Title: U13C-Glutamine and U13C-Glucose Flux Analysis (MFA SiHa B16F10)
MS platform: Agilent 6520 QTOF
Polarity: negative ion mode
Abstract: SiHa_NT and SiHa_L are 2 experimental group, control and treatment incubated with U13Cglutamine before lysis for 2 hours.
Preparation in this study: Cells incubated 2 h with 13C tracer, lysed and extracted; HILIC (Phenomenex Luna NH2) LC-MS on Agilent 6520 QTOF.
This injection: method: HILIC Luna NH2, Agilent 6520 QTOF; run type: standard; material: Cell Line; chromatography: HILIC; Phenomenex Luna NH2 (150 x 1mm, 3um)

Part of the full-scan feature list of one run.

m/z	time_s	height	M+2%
392.292	31	2.1e3	-
417.072	49	1.2e4	-
435.083	49	4.4e3	-
326.031	49	3.3e3	-
211.078	54	1.8e3	-
263.008	79	2.3e3	-
465.154	83	2.0e3	-
289.059	88	2.0e3	-
208.934	93	4.4e3	-
285.099	94	4.1e3	-
249.030	95	2.0e3	-
465.163	98	2.2e3	-
263.008	98	2.2e3	-
211.077	103	2.1e3	-
233.045	109	1.9e3	-
275.106	112	2.5e3	-
345.091	114	3.2e3	-
249.036	115	2.3e3	-
274.054	115	2.2e3	-
447.272	115	2.0e3	-
326.031	115	1.7e3	-
325.022	116	3.4e3	-
253.021	117	2.3e3	25
177.041	117	2.0e3	-
141.016	118	2.4e3	-
331.104	118	1.9e3	-
174.059	123	1.7e3	-
433.291	126	2.1e3	-
416.269	133	1.7e3	-
242.176	139	1.9e3	-
152.931	139	1.9e3	-
150.934	140	2.4e3	-
308.295	140	2.4e3	-
585.342	141	2.3e3	-
336.327	142	3.4e4	4
401.328	145	3.8e3	-
653.532	145	2.1e3	-
426.358	146	5.7e3	-
405.300	146	3.5e3	-
253.092	146	3.0e3	-
389.305	146	2.2e3	-
701.589	147	9.2e3	-
473.384	147	2.7e3	-
205.159	147	2.4e3	-
402.322	147	1.9e3	-
775.612	147	1.7e3	35
617.481	148	5.3e3	24
465.168	148	4.0e3	-
533.389	148	3.6e3	25
715.597	148	3.4e3	-
403.311	148	2.0e3	-
677.548	149	7.5e3	-
551.343	149	6.8e3	29
123.012	149	3.3e3	-
194.939	149	2.9e3	-
587.325	149	1.8e3	46
684.584	149	1.7e3	-
165.040	150	2.8e4	10
223.028	150	2.6e4	-
641.572	150	2.2e4	25
136.936	150	1.2e4	-
186.973	150	1.0e4	13
599.231	150	9.7e3	25
173.957	150	7.3e3	-
149.009	150	6.8e3	-
224.028	150	5.4e3	-
168.963	150	5.0e3	-
793.306	150	3.9e3	39
225.027	150	3.6e3	-
479.174	150	3.6e3	28
366.337	150	3.4e3	-
329.288	150	2.6e3	-
433.137	150	2.0e3	28
553.193	150	1.7e3	-
239.059	151	3.5e4	13
313.078	151	2.6e4	21
281.248	151	6.9e3	-
297.047	151	6.0e3	24
91.022	151	4.7e3	-
359.116	151	3.9e3	16
345.281	151	2.7e3	-
390.965	151	2.6e3	-
253.020	151	2.1e3	-
648.627	151	2.1e3	-
311.900	151	1.7e3	-
452.817	151	1.7e3	-
172.957	152	6.6e4	-
154.947	152	5.0e4	-
119.036	152	2.8e4	3
292.891	152	2.3e4	-
955.972	152	2.3e4	30
996.011	152	1.7e4	5
232.923	152	1.3e4	-
966.996	152	1.2e4	-
966.001	152	9.3e3	-
370.868	152	8.6e3	-
310.901	152	8.6e3	-
285.097	152	8.3e3	13
352.858	152	7.6e3	31
174.956	152	5.3e3	-
